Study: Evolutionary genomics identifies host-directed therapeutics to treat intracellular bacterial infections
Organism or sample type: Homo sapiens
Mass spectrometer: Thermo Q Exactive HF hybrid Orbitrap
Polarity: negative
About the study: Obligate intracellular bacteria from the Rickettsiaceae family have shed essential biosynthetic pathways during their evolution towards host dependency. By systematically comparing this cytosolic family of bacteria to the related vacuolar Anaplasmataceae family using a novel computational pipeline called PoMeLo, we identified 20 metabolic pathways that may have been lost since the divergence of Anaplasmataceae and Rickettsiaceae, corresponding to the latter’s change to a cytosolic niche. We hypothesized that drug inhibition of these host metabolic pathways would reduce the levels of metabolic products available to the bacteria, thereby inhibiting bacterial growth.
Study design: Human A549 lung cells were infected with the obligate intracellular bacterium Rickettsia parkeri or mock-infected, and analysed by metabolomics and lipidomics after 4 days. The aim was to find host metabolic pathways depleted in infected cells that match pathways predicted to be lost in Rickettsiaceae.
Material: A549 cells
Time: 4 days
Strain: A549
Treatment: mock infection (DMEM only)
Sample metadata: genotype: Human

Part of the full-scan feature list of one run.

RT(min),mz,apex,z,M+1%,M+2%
9.49,261.073,2.4e5,1,12,-
9.49,219.110,1.7e5,-,-,-
9.49,359.050,1.3e5,-,-,-
9.49,96.972,6.8e5,-,-,-
9.49,87.009,4.1e5,-,-,-
9.51,260.089,1.2e5,-,-,-
9.51,194.895,1.1e5,-,-,-
9.52,136.863,4.9e5,-,-,-
9.52,252.952,2.0e5,-,-,-
9.52,96.988,7.2e5,-,-,-
9.52,154.975,4.7e5,-,-,-
9.52,670.058,2.0e5,-,-,-
9.52,237.898,1.3e5,-,-,-
9.53,96.953,7.5e5,-,-,-
9.53,436.966,4.3e5,-,-,-
9.53,242.151,2.6e5,1,17,-
9.53,534.943,1.0e5,-,-,-
9.56,96.952,7.1e5,-,-,-
9.56,468.992,3.8e5,1,11,-
9.57,272.054,6.1e5,-,-,-
9.57,90.987,2.6e5,-,-,-
9.57,68.260,2.5e5,-,-,-
9.57,211.084,2.2e5,-,-,-
9.57,68.261,1.8e5,-,-,-
9.57,145.098,1.6e5,-,-,-
9.57,445.151,1.3e5,-,-,-
9.57,554.081,1.2e5,-,-,-
9.57,547.084,1.1e6,1,15,6
9.57,274.104,2.9e5,-,-,-
9.57,456.104,1.2e5,-,-,-
9.57,392.997,1.1e5,-,-,-
9.58,441.020,6.4e5,1,14,-
9.58,533.068,5.3e5,1,14,-
9.58,429.020,2.3e5,-,-,-
9.58,443.037,1.5e5,-,-,-
9.59,459.031,8.3e5,-,-,-
9.59,334.126,1.5e5,-,-,-
9.60,322.045,7.9e5,1,9,-
9.60,96.988,5.0e5,-,-,-
9.60,225.099,2.8e5,-,-,-
9.60,663.049,2.2e5,1,29,-
9.60,420.021,1.8e5,-,-,-
9.60,115.004,1.2e5,-,-,-
9.61,247.057,1.1e6,1,9,-
9.61,460.028,2.0e5,1,14,-
9.61,229.047,1.6e5,-,-,-
9.61,91.007,1.0e5,-,-,-
9.62,345.034,3.1e5,-,-,-
9.62,364.082,2.6e5,1,15,-
9.62,96.953,4.6e5,-,-,-
9.62,254.991,2.7e5,-,-,-
9.63,282.962,1.0e6,-,-,-
9.63,435.119,4.3e5,1,23,-
9.63,352.968,4.2e5,1,7,-
9.63,244.141,2.4e5,-,-,-
9.63,380.940,1.4e5,-,-,-
9.63,266.088,1.3e5,-,-,-
9.63,356.015,1.2e5,-,-,-
9.63,440.984,1.1e5,-,-,-
9.64,664.118,1.0e6,1,24,6
9.64,754.360,4.0e5,2,66,-
9.64,96.960,1.3e5,-,-,-
9.64,171.006,1.1e5,-,-,-
9.64,518.068,1.2e5,-,-,-
9.65,96.952,4.1e5,-,-,-
9.65,552.954,1.2e5,-,-,-
9.66,126.905,7.6e5,-,-,-
9.66,370.979,6.6e5,1,8,-
9.66,187.942,5.6e5,-,-,-
9.66,232.931,4.4e5,1,22,-
9.66,229.937,2.5e5,-,-,-
9.66,437.061,2.5e5,-,-,-
9.66,185.989,2.4e5,-,-,-
9.66,138.985,1.4e5,-,-,-
9.66,233.930,1.3e5,-,-,-
9.66,506.055,1.2e5,-,-,-
9.66,617.030,9.2e5,1,15,6
9.66,427.005,6.8e5,1,9,-
9.66,64.756,5.5e5,-,-,-
9.66,442.089,5.0e5,1,13,-
9.66,327.010,4.8e5,1,10,-
9.66,64.757,4.2e5,-,-,-
9.66,779.083,4.0e5,1,22,-
9.66,358.947,2.9e5,-,-,-
9.66,415.005,2.2e5,-,-,-
9.66,702.119,1.6e5,1,21,-
9.66,580.092,1.2e5,-,-,-
9.67,541.034,2.0e5,1,23,-
9.67,800.096,1.1e5,-,-,-
9.67,715.008,1.0e5,-,-,-
9.68,540.066,2.1e5,-,-,-
9.68,639.012,1.4e5,-,-,-
9.69,216.135,4.5e5,1,12,-
9.69,429.021,1.6e5,-,-,-
9.69,318.094,1.3e5,-,-,-
9.69,354.984,1.3e5,-,-,-
9.69,378.981,2.7e5,-,-,-
9.69,348.001,2.3e5,-,-,-
9.69,476.958,1.8e5,-,-,-
9.69,274.152,1.4e5,-,-,-
9.69,638.043,1.4e5,-,-,-
9.72,342.088,1.2e6,1,29,6
9.72,355.088,3.1e5,-,-,-
9.72,289.033,1.9e5,-,-,-
9.72,216.928,1.8e5,-,-,-
9.73,632.205,4.5e5,1,26,6
9.73,96.988,2.9e5,-,-,-
9.73,246.146,1.9e5,-,-,-
9.73,246.073,1.7e5,-,-,-
9.73,730.182,1.1e5,-,-,-
9.74,230.126,2.0e5,1,8,-
9.74,126.905,7.3e5,-,-,-
9.74,282.121,1.3e5,-,-,-
9.75,90.987,2.5e5,-,-,-
9.76,760.080,1.1e6,1,25,7
9.76,540.053,9.7e5,1,18,5
9.76,711.091,2.6e5,2,50,-
9.76,662.604,2.6e5,-,-,-
9.76,73.568,2.1e5,-,-,-
9.76,73.569,1.4e5,-,-,-
9.76,398.130,1.3e5,1,26,-
9.77,730.090,1.2e5,1,29,-
9.77,391.147,1.2e5,-,-,-
9.77,858.057,1.1e5,1,29,-
9.77,708.108,1.0e5,-,-,-
9.77,91.020,2.7e5,-,-,-
9.78,134.047,5.9e5,1,6,-
9.79,202.120,9.1e5,1,9,-
9.79,195.051,3.8e5,1,9,-
9.79,96.952,2.6e5,-,-,-
9.79,302.147,1.7e5,1,15,-
9.79,241.094,1.5e5,-,-,-
9.79,283.105,1.4e5,-,-,-
9.79,308.006,1.2e5,-,-,-
9.79,192.929,1.2e5,-,-,-
9.80,210.028,8.7e5,-,-,-
9.80,275.125,2.3e5,-,-,-
9.80,378.012,1.1e5,-,-,-
9.80,300.097,1.1e5,-,-,-
9.81,126.905,7.7e5,-,-,-
9.81,292.923,3.1e5,-,-,-
9.81,216.928,1.7e5,-,-,-
9.82,78.959,1.2e6,-,-,-
9.82,132.868,6.4e5,-,-,-
9.82,134.865,4.8e5,-,-,-
9.82,454.976,2.4e5,1,13,-
9.82,372.118,1.9e5,-,-,-
9.82,136.863,1.9e5,-,-,-
9.82,260.136,1.2e5,-,-,-
9.82,378.981,1.2e5,-,-,-
9.82,237.897,1.0e5,-,-,-
9.83,274.141,1.0e6,1,14,-
9.83,713.846,1.3e5,2,52,-
9.83,273.157,1.0e5,-,-,-
9.83,593.089,1.1e5,-,-,-
9.84,187.942,3.2e5,-,-,-
9.84,232.931,2.8e5,-,-,-
9.84,431.036,1.6e5,-,-,-
9.84,229.937,1.3e5,-,-,-
9.85,290.968,2.2e5,-,-,-
9.85,533.106,1.1e5,1,22,-
9.85,218.067,1.1e5,-,-,-
9.86,114.933,9.6e5,-,-,-
9.86,62.008,1.3e5,-,-,-
9.86,656.042,1.7e5,1,15,-
9.87,114.933,1.1e6,-,-,-
9.87,221.060,1.1e6,1,7,4
9.87,232.130,4.4e5,1,14,-
9.87,372.967,2.1e5,-,-,-
9.87,319.036,1.9e5,-,-,-
9.87,113.936,1.7e5,-,-,-
9.87,354.061,4.3e5,1,13,-
9.87,298.930,4.1e5,-,-,-
9.87,422.043,3.5e5,1,16,11
9.87,210.914,2.8e5,-,-,-
9.87,308.099,2.5e5,-,-,-
9.87,253.865,1.3e5,-,-,-
9.87,752.248,1.3e5,1,26,-
9.88,322.044,3.1e5,1,14,-
9.88,280.920,1.2e5,-,-,-
9.89,613.140,5.5e5,1,23,-
9.89,621.038,3.3e5,1,20,-
9.89,288.131,1.7e5,-,-,-
9.89,269.089,1.4e5,-,-,-
9.89,404.033,1.0e5,-,-,-
9.90,606.331,1.8e5,-,-,-
9.90,445.053,1.0e5,-,-,-
9.91,151.519,5.8e5,-,-,-
9.91,151.523,4.4e5,-,-,-
9.91,67.454,3.0e5,-,-,-
9.92,67.344,9.1e5,-,-,-
9.92,260.125,2.9e5,-,-,-
9.92,633.034,2.7e5,2,54,-
9.92,706.001,1.6e5,1,20,23
9.92,239.017,1.2e5,-,-,-
9.92,151.769,1.2e5,-,-,-
9.92,628.057,4.9e5,1,19,7
9.92,248.078,4.6e5,1,12,-
9.92,704.052,3.8e5,1,23,-
9.92,289.115,1.1e5,-,-,-
9.92,202.072,1.1e5,-,-,-
9.93,91.020,2.8e5,-,-,-
9.94,726.034,1.5e5,1,29,-
9.94,427.470,1.0e5,-,-,-
9.95,96.960,3.4e5,-,-,-
9.95,194.946,9.2e5,-,-,-
9.95,78.959,9.1e5,-,-,-
9.95,320.062,6.2e5,1,11,-
9.95,166.975,3.2e5,-,-,-
9.95,176.936,3.0e5,-,-,-
9.95,292.923,1.7e5,-,-,-
9.95,282.962,1.6e5,-,-,-
9.95,216.928,1.5e5,-,-,-
9.96,338.066,9.8e5,1,11,4
9.97,356.989,4.0e5,1,9,-
9.97,136.863,1.7e5,-,-,-
9.98,264.943,7.3e5,-,-,-
9.98,132.868,6.4e5,-,-,-
9.98,134.865,4.7e5,-,-,-
9.98,195.927,3.5e5,-,-,-
9.98,97.959,3.1e5,-,-,-
9.98,187.942,2.9e5,-,-,-
9.98,176.917,2.5e5,-,-,-
9.98,252.942,1.0e5,-,-,-
9.99,126.905,8.4e5,-,-,-
9.99,216.909,4.8e5,-,-,-
9.99,266.958,2.5e5,-,-,-
9.99,319.162,1.7e5,-,-,-
9.99,449.153,1.7e5,-,-,-
9.99,216.919,1.5e5,-,-,-
9.99,280.026,1.4e5,-,-,-
9.99,633.006,1.3e5,-,-,-
9.99,164.947,1.2e5,-,-,-
10.00,237.888,4.0e5,-,-,-
10.00,418.029,3.2e5,1,14,-
10.00,90.988,2.6e5,-,-,-
10.00,196.885,2.0e5,-,-,-
10.02,320.062,4.8e5,1,13,-
10.03,78.959,6.9e5,-,-,-
10.03,296.038,2.5e5,1,10,7
10.03,126.905,8.9e5,-,-,-
10.03,218.067,1.3e5,-,-,-
10.04,587.031,2.8e5,1,18,-
10.04,663.024,1.6e5,1,23,-
10.04,664.973,1.1e5,1,24,-
10.05,62.784,7.9e5,-,-,-
10.05,62.785,4.4e5,-,-,-
10.05,141.262,2.8e5,-,-,-
10.05,564.802,2.4e5,-,-,-
10.05,141.266,2.1e5,-,-,-
10.05,592.008,1.5e5,2,51,-
10.05,565.281,1.3e5,-,-,-
10.05,62.895,1.2e5,-,-,-
10.05,621.038,2.7e5,1,18,-
10.05,625.021,2.0e5,2,45,-
10.06,576.033,6.5e5,2,50,-
10.06,564.792,1.8e5,-,-,-
10.06,323.146,1.2e6,1,14,-
10.06,96.960,1.1e6,-,-,-
10.06,633.023,8.3e5,1,38,16
10.06,636.006,1.2e5,2,51,-
10.07,114.989,7.3e5,1,12,12
10.07,130.984,6.7e5,1,15,15
10.07,684.995,1.6e5,1,30,15
10.08,126.905,8.5e5,-,-,-
10.08,61.988,5.9e5,-,-,-
10.09,536.069,1.1e5,1,20,-
10.10,588.075,6.3e5,1,16,-
10.10,96.960,6.2e5,-,-,-
10.10,91.020,2.4e5,-,-,-
10.10,158.944,1.7e5,-,-,-
10.11,210.950,6.2e5,-,-,-
10.11,159.015,2.3e5,1,11,-
10.11,273.002,1.1e5,-,-,-
10.11,158.972,1.1e5,-,-,-
10.12,272.959,8.2e5,1,27,27
10.12,304.909,2.2e5,-,-,-
10.12,91.019,2.1e5,-,-,-
10.12,158.971,1.2e5,-,-,-
10.12,158.941,2.1e5,-,-,-
10.12,61.988,6.1e5,-,-,-
10.12,226.966,1.6e5,-,-,-
10.12,386.939,1.1e5,-,-,-
10.12,148.950,9.9e4,-,-,-
10.13,61.988,7.9e5,-,-,-
10.13,159.017,1.7e5,-,-,-
10.13,262.921,1.2e5,-,-,-
10.13,640.141,1.2e5,1,28,-
10.13,164.944,1.7e5,-,-,-
10.13,278.925,1.6e5,-,-,-
10.14,353.004,3.0e5,1,10,-
10.16,633.113,3.0e5,1,46,27
10.16,67.906,1.2e5,-,-,-
10.16,177.034,1.1e5,-,-,-
10.17,353.059,2.4e5,1,11,10
10.17,306.076,2.2e5,1,12,-
10.18,709.122,2.1e5,1,25,12
10.18,195.051,1.3e5,-,-,-
10.19,78.959,5.8e5,-,-,-
10.21,485.199,1.3e5,1,20,-
10.22,91.006,1.2e5,-,-,-
10.23,194.946,4.6e5,-,-,-
10.23,176.936,1.6e5,-,-,-
10.24,133.014,7.5e5,-,-,-
10.24,184.986,5.9e5,-,-,-
10.24,320.062,5.3e5,1,14,-
10.24,218.067,1.5e5,-,-,-
10.24,166.975,1.2e5,-,-,-
10.25,126.905,9.0e5,-,-,-
10.25,64.337,5.0e5,-,-,-
10.25,604.070,3.6e5,1,19,-
10.25,742.069,7.5e5,1,25,6
10.26,64.338,7.4e5,-,-,-
10.26,191.020,5.6e5,-,-,-
10.26,144.757,4.9e5,-,-,-
10.26,579.287,4.0e5,-,-,-
10.26,601.006,4.0e5,1,15,-
10.26,144.761,3.5e5,-,-,-
10.26,605.987,2.3e5,2,39,-
10.26,578.757,2.2e5,-,-,-
10.26,64.449,2.0e5,-,-,-
10.26,96.988,1.1e5,-,-,-
10.27,315.969,2.6e5,2,23,-
10.27,529.107,1.3e5,2,41,-
10.28,299.994,4.4e5,2,29,-
10.28,590.012,2.7e5,2,56,-
10.28,632.946,2.5e5,1,22,-
10.28,364.958,1.2e5,2,33,-
10.29,348.983,2.2e5,2,30,-
10.29,601.997,9.9e4,1,50,-
10.30,111.020,1.6e5,-,-,-
10.30,90.988,2.6e5,-,-,-
10.32,78.959,4.8e5,-,-,-
10.35,126.905,8.9e5,-,-,-
10.35,78.959,5.0e5,-,-,-
10.35,529.108,2.5e5,2,42,-
10.35,176.936,1.5e5,-,-,-
10.35,134.865,1.8e5,-,-,-
10.37,126.905,8.8e5,-,-,-
10.37,96.987,1.1e5,-,-,-
10.37,216.928,1.0e5,-,-,-
10.39,91.020,1.8e5,-,-,-
10.39,126.905,8.5e5,-,-,-
10.39,61.988,6.0e5,-,-,-
10.39,78.959,4.7e5,-,-,-
10.41,61.988,5.5e5,-,-,-
10.41,78.959,3.8e5,-,-,-
10.41,90.988,2.0e5,-,-,-
10.42,226.928,3.1e5,-,-,-
10.42,178.949,1.1e5,-,-,-
10.43,61.988,5.9e5,-,-,-
10.43,320.886,2.0e5,-,-,-
10.43,146.961,1.9e5,-,-,-
10.43,304.915,1.6e5,-,-,-
10.43,242.943,1.1e5,-,-,-
10.45,126.905,8.4e5,-,-,-
10.46,91.020,1.9e5,-,-,-
10.47,90.987,1.9e5,-,-,-
10.47,126.905,8.6e5,-,-,-
10.47,91.019,1.9e5,-,-,-
10.48,146.939,1.0e6,-,-,-
10.48,338.989,9.9e5,-,-,-
10.48,78.959,4.0e5,-,-,-
10.49,61.988,5.1e5,-,-,-
10.49,90.988,1.9e5,-,-,-
10.49,91.020,1.6e5,-,-,-
10.49,78.959,3.3e5,-,-,-
10.50,126.905,8.1e5,-,-,-
10.50,61.988,5.2e5,-,-,-
10.53,61.988,5.0e5,-,-,-
10.54,126.905,8.4e5,-,-,-
10.55,146.939,1.1e6,-,-,-
10.55,61.988,5.6e5,-,-,-
10.56,61.988,5.2e5,-,-,-
10.58,402.995,1.2e5,-,-,-
10.59,126.905,9.0e5,-,-,-
10.60,61.988,5.1e5,-,-,-
10.61,126.905,8.5e5,-,-,-
10.62,146.939,1.0e6,-,-,-
10.62,61.988,5.4e5,-,-,-
10.64,126.905,9.1e5,-,-,-
10.64,87.009,3.8e5,-,-,-
10.64,102.949,2.1e5,-,-,-
10.64,345.956,1.6e5,-,-,-
10.65,61.988,5.9e5,-,-,-
10.66,78.959,3.0e5,-,-,-
10.67,91.019,1.2e5,-,-,-
10.70,61.988,5.4e5,-,-,-
10.72,61.988,4.6e5,-,-,-
10.73,91.020,1.8e5,-,-,-
10.75,61.988,5.4e5,-,-,-
10.76,78.959,2.6e5,-,-,-
10.76,191.020,7.4e5,1,7,-
10.77,126.905,8.6e5,-,-,-
10.77,401.917,5.5e5,2,33,-
10.77,400.418,3.0e5,2,25,-
10.77,450.404,1.4e5,1,10,-
10.77,597.151,2.1e5,2,43,-
10.79,126.905,8.6e5,-,-,-
10.79,61.988,5.1e5,-,-,-
